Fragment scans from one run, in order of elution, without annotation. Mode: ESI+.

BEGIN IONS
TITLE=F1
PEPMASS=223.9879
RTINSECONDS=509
223.987 39
201.983 48
200.974 100
189.986 42
184.985 77
179.994 62
160.947 55
155.973 37
146.935 46
143.970 66
141.952 48
137.964 56
127.148 61
82.945 34
END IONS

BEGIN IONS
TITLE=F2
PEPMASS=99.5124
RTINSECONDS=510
99.512 100
98.008 66
90.778 10
90.507 31
88.000 38
END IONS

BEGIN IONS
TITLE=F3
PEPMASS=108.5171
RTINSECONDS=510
98.993 28
98.012 81
97.007 100
END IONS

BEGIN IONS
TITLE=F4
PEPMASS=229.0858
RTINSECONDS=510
229.089 100
213.093 17
201.113 17
189.091 14
184.886 29
171.097 15
151.040 47
145.951 23
143.970 18
137.989 15
109.100 20
105.034 26
80.947 21
END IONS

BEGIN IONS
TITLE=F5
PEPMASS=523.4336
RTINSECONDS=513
523.434 100
521.587 7
509.405 7
451.722 6
381.329 12
333.165 7
328.699 8
321.284 5
297.003 9
268.010 7
227.206 8
185.137 9
134.121 8
80.951 6
END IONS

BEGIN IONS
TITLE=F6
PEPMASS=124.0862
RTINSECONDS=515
124.088 100
75.945 17
END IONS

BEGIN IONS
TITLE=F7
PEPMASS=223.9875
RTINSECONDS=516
207.043 28
200.975 100
184.984 30
183.833 36
182.958 29
182.131 30
156.981 23
153.963 32
141.935 38
141.008 31
139.988 23
137.972 31
112.934 25
82.946 26
END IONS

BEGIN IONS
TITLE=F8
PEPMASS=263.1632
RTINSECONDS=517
243.880 7
239.984 3
234.899 35
221.010 24
220.109 17
215.200 39
140.039 22
139.040 100
121.029 35
END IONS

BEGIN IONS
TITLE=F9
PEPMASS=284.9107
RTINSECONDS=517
279.907 26
263.882 32
261.895 100
255.042 28
242.853 24
238.898 34
235.896 32
234.898 31
227.068 28
192.874 33
171.089 28
135.120 28
135.042 31
125.061 25
END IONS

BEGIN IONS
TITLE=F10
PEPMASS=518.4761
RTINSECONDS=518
516.369 14
515.394 11
502.478 14
501.456 32
412.761 19
400.726 12
334.716 15
256.284 17
248.876 13
228.206 28
227.200 100
135.002 14
132.984 15
87.042 13
END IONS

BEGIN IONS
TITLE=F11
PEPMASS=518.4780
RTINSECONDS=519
518.480 19
516.781 12
515.360 15
481.421 11
429.895 12
308.975 13
290.814 10
257.250 14
229.206 11
228.205 35
227.227 13
227.199 100
186.055 20
89.057 14
END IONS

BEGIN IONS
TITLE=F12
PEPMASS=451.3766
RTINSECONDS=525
451.377 100
408.341 22
405.351 21
384.759 19
384.338 22
334.778 24
325.033 21
312.100 18
284.829 19
283.113 17
252.878 19
228.241 21
200.199 18
147.056 19
END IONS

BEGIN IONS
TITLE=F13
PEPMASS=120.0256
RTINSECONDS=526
118.085 65
98.036 100
END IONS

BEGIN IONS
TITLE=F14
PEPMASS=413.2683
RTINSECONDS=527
413.272 100
411.430 23
411.305 24
371.171 27
359.204 27
348.988 22
310.985 30
301.912 22
301.139 57
226.215 39
171.011 28
143.972 29
121.004 32
107.968 24
END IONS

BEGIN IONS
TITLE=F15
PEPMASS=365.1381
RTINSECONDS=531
365.135 100
363.201 39
362.910 31
347.282 28
344.048 55
325.955 28
322.904 49
321.031 40
320.914 61
300.095 43
217.959 36
195.070 40
183.047 45
140.070 75
END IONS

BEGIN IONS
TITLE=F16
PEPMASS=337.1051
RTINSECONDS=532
337.105 100
335.229 18
335.153 24
322.311 18
298.306 22
251.240 26
212.198 21
199.928 19
197.107 34
195.181 20
185.993 30
161.093 24
158.968 18
97.103 25
END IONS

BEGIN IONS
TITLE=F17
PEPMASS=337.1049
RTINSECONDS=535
337.106 100
335.200 16
322.304 18
321.312 19
313.679 20
304.317 17
299.158 17
293.801 14
291.129 13
254.248 18
210.213 18
168.037 13
113.103 13
111.076 25
END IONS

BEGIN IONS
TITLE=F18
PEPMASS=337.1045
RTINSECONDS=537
337.106 100
334.000 54
278.170 54
275.890 58
270.315 36
251.906 44
247.986 35
240.298 34
203.851 37
177.159 43
168.034 42
163.151 48
147.118 66
97.099 53
END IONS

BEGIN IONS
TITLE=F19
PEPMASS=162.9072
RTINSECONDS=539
162.906 100
117.959 37
116.951 51
98.961 58
82.065 44
END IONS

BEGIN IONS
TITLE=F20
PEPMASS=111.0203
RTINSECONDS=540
109.017 21
107.916 14
106.082 9
106.014 67
101.013 22
100.963 22
100.013 75
98.006 32
97.009 100
89.000 47
88.010 27
83.994 23
END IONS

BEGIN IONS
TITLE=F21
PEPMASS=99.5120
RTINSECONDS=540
99.511 100
97.011 37
88.006 42
END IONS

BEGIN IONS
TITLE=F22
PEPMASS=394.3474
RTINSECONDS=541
394.347 100
355.367 10
331.161 9
322.250 10
286.814 9
281.212 9
227.206 15
197.188 9
184.891 16
139.109 11
129.095 13
97.062 13
90.979 15
80.947 12
END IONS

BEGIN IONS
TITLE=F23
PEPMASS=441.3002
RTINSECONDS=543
441.302 100
439.285 16
422.761 20
408.142 20
406.044 26
397.742 22
373.825 17
352.671 19
297.212 23
296.130 17
201.014 17
189.017 22
162.902 17
90.977 22
END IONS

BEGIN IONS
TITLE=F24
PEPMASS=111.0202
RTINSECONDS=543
109.020 30
107.012 47
106.013 100
100.034 15
100.014 65
98.961 26
98.011 37
97.010 34
91.874 11
88.025 30
88.007 36
79.008 34
END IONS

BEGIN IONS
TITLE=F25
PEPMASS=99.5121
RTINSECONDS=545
98.011 62
97.006 73
94.945 9
79.002 100
END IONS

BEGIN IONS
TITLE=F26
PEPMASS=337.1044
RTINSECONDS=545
337.105 100
320.889 39
302.808 45
278.904 41
258.862 39
233.901 58
233.229 38
204.093 41
200.907 48
184.886 51
168.040 65
152.101 55
123.119 41
109.042 42
END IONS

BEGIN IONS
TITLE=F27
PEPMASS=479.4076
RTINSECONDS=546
479.406 100
477.407 7
441.298 13
419.143 8
365.117 6
268.847 6
207.069 6
193.070 6
191.001 11
178.102 7
152.000 6
151.095 7
144.051 8
80.945 7
END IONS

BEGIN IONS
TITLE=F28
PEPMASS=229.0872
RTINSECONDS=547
229.086 100
200.969 25
184.886 20
182.958 43
164.107 20
163.970 33
151.036 50
114.945 30
105.035 89
END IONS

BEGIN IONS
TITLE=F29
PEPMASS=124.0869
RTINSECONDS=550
124.087 100
105.951 3
END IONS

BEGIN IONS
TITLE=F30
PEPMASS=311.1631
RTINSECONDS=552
309.133 22
269.121 30
266.278 34
255.096 41
243.855 33
228.878 31
207.885 24
187.082 33
184.890 36
168.032 37
162.905 34
161.094 100
141.063 33
135.042 50
END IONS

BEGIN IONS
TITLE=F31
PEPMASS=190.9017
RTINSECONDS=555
190.901 100
169.949 29
END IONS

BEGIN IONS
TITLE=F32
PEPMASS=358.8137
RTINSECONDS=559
357.179 39
357.135 28
324.814 35
312.227 48
300.787 25
281.109 39
212.044 46
210.112 44
208.915 33
191.906 54
190.905 100
168.037 44
130.846 49
90.981 66
END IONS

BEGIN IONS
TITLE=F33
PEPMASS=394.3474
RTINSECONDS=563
394.346 100
392.212 8
323.269 10
322.249 11
282.214 8
281.249 8
237.141 8
227.953 7
226.956 8
152.177 14
142.915 11
133.099 7
120.984 12
80.945 10
END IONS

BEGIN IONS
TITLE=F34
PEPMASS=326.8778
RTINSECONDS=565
325.273 82
302.916 46
302.192 55
280.903 44
279.903 50
270.267 49
261.898 100
244.884 52
221.060 42
211.885 54
190.902 44
165.093 42
158.963 52
90.978 50
END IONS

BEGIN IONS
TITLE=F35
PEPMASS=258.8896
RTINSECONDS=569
241.156 41
236.902 25
218.881 27
216.005 25
212.879 8
200.860 18
190.025 17
189.863 25
182.083 22
158.963 22
145.879 16
117.959 39
90.976 100
END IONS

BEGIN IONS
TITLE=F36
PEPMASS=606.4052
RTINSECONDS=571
606.402 100
604.415 21
603.445 17
603.021 13
345.288 11
284.821 15
268.856 12
255.224 24
242.847 12
227.203 22
190.902 12
183.192 13
132.993 12
130.165 11
END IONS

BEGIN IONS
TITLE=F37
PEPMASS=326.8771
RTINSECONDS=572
281.903 79
279.903 55
267.909 55
263.891 100
261.890 47
253.909 60
243.886 64
221.865 58
210.881 43
208.180 76
205.125 44
108.984 45
101.089 61
90.974 87
END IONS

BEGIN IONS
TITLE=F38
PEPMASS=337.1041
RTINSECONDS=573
337.107 100
280.832 19
276.055 29
258.865 34
212.861 33
190.900 26
184.167 31
168.039 25
109.105 17
END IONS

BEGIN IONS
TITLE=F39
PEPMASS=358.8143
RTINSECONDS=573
357.230 100
357.136 30
296.322 37
288.831 35
217.085 44
191.898 22
190.919 33
184.886 52
163.075 45
158.968 48
117.959 48
END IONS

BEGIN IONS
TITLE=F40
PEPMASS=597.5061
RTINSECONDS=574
597.508 100
594.564 7
495.400 7
448.740 7
441.008 7
432.847 7
429.100 6
428.725 7
374.199 6
349.802 7
309.203 7
233.904 7
190.899 6
124.085 8
END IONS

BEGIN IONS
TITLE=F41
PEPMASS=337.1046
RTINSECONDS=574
337.104 100
335.193 22
321.191 3
274.871 3
250.909 22
226.945 19
222.911 19
168.047 14
162.905 20
132.988 32
127.150 30
100.072 31
END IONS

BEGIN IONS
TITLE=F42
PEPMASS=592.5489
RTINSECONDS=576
592.550 100
590.878 27
590.472 37
506.663 26
499.777 42
414.790 30
360.951 35
358.748 31
301.211 28
258.904 31
257.246 32
243.120 34
190.902 26
90.982 38
END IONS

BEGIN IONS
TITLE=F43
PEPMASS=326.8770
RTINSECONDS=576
279.907 100
263.884 31
246.882 35
245.874 31
238.880 32
233.900 51
231.148 29
230.885 34
216.915 39
210.888 33
190.022 33
158.988 39
90.976 46
80.949 37
END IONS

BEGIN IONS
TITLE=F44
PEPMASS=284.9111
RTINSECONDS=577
279.909 50
267.905 74
261.896 100
244.890 39
243.889 39
240.230 52
238.883 39
234.908 50
233.903 55
216.924 43
187.096 49
174.108 45
165.122 45
116.990 52
END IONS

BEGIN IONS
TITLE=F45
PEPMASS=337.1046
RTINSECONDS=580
337.107 100
335.255 36
335.230 28
326.910 34
289.142 27
235.192 33
233.078 11
232.877 26
190.900 26
168.078 38
90.979 31
82.945 39
END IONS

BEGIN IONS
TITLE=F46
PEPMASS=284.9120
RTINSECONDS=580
281.901 36
280.909 36
261.897 100
243.884 42
232.859 37
230.861 30
228.893 40
220.868 32
216.922 31
216.898 30
193.870 36
192.872 46
158.966 46
129.050 33
END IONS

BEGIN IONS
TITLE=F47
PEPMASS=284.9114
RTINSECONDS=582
279.906 80
267.226 34
263.896 48
261.893 100
251.909 39
249.856 33
244.079 35
243.885 37
235.903 46
233.903 61
226.072 32
218.911 41
194.870 39
116.973 36
END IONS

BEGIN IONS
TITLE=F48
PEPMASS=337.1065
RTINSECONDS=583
337.106 100
335.181 19
335.081 4
288.889 10
268.853 13
267.161 21
207.235 10
207.215 15
184.905 18
END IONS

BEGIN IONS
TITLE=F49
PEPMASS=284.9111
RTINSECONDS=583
283.223 43
263.893 36
262.892 32
261.893 100
261.772 31
245.077 32
243.145 37
235.900 35
233.903 68
230.860 48
216.944 38
192.874 32
126.969 40
90.977 43
END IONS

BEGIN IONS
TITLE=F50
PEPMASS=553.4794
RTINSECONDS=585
553.482 100
551.567 16
536.986 22
529.036 19
528.977 16
528.003 16
385.469 17
327.194 15
319.935 18
285.341 15
257.952 18
254.248 15
181.943 17
168.037 21
END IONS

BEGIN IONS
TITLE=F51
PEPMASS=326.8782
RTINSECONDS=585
262.892 54
261.893 34
244.884 55
243.762 33
238.873 30
233.196 39
231.889 41
215.121 33
161.058 34
160.063 37
158.965 100
121.920 31
121.109 30
90.978 35
END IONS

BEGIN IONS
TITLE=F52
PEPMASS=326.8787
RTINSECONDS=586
325.273 34
281.863 40
279.902 32
264.897 28
261.895 60
245.880 28
243.884 55
236.018 34
233.910 37
232.861 31
221.868 24
189.113 26
158.964 100
90.974 85
END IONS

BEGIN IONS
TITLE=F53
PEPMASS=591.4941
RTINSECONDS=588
591.494 100
589.917 12
589.478 14
589.375 13
388.782 13
352.887 14
316.846 12
308.892 13
283.173 15
258.885 12
227.197 18
177.143 12
158.958 14
117.067 15
END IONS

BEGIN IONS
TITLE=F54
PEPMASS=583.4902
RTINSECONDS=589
583.495 100
581.526 23
581.330 21
420.769 22
416.770 23
368.773 25
303.864 21
255.274 26
249.862 32
248.873 21
228.797 24
183.171 24
121.107 35
90.973 25
END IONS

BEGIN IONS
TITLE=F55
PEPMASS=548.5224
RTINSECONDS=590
548.528 100
539.495 19
537.991 27
531.534 21
531.492 19
396.962 21
363.306 58
308.892 19
284.902 21
257.249 39
177.093 29
151.097 23
99.114 22
82.945 19
END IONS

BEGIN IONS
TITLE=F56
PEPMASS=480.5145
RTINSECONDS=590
480.512 100
478.234 12
436.374 9
424.173 12
343.237 10
297.075 8
275.812 8
256.263 11
230.050 9
200.854 8
175.949 11
170.975 12
89.061 11
82.947 9
END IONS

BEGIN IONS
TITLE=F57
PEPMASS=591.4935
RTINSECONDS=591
591.495 100
589.406 20
553.417 12
545.282 15
370.118 13
353.804 13
342.777 13
271.153 13
255.245 14
227.197 15
218.925 16
217.111 14
171.063 12
90.973 14
END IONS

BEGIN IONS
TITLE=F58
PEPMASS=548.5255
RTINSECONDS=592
548.524 100
545.495 47
383.275 49
380.800 51
364.836 51
363.307 69
302.279 50
244.918 47
213.221 46
195.128 48
175.083 56
169.194 55
89.061 47
82.945 51
END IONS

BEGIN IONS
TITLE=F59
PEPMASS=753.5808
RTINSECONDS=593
753.581 100
751.648 19
751.490 16
717.985 18
714.707 14
699.767 16
640.803 14
591.505 18
551.511 19
446.851 14
417.878 16
297.816 15
226.949 14
175.006 19
END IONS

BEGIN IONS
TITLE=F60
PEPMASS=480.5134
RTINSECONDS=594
480.511 100
433.750 16
352.809 12
349.163 15
302.099 21
285.291 19
276.889 17
244.903 21
228.950 16
226.948 24
190.900 16
185.893 20
172.980 18
128.953 16
END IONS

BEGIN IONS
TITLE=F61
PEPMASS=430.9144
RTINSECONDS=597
412.842 24
388.073 20
362.925 25
325.937 18
294.934 32
262.902 31
257.801 30
252.843 32
228.956 26
226.952 100
211.107 23
187.996 39
161.186 20
158.961 54
END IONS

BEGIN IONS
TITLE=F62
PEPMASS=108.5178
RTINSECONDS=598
100.955 4
100.017 12
99.015 5
98.069 3
98.014 100
97.019 5
96.012 12
89.933 3
89.008 17
88.006 4
87.005 18
81.959 3
77.998 5
END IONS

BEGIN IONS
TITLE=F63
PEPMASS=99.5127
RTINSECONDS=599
98.007 29
97.027 20
97.010 100
96.009 29
90.011 8
89.025 7
89.003 21
88.023 20
88.005 37
87.004 38
79.000 7
77.997 11
END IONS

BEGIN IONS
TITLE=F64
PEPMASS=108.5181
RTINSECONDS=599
107.014 6
100.957 7
100.014 11
98.014 100
97.930 6
96.995 8
96.008 31
95.015 9
90.945 7
89.012 11
88.064 6
87.004 37
86.008 16
77.998 6
END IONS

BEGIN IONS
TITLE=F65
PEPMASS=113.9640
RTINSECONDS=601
113.964 100
111.882 2
110.016 4
109.005 5
108.976 3
102.028 5
102.007 4
100.945 2
93.021 3
91.026 1
91.002 5
90.947 11
87.091 4
END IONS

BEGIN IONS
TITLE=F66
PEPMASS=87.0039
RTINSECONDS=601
87.004 100
74.935 9
END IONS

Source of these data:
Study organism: Homo sapiens
MS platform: maXis
Study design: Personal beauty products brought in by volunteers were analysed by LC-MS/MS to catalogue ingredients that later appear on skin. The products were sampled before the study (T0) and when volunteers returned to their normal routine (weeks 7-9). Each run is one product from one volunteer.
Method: UPLC-Q-TOF maXis positive mode
Material: personal beauty product
Study: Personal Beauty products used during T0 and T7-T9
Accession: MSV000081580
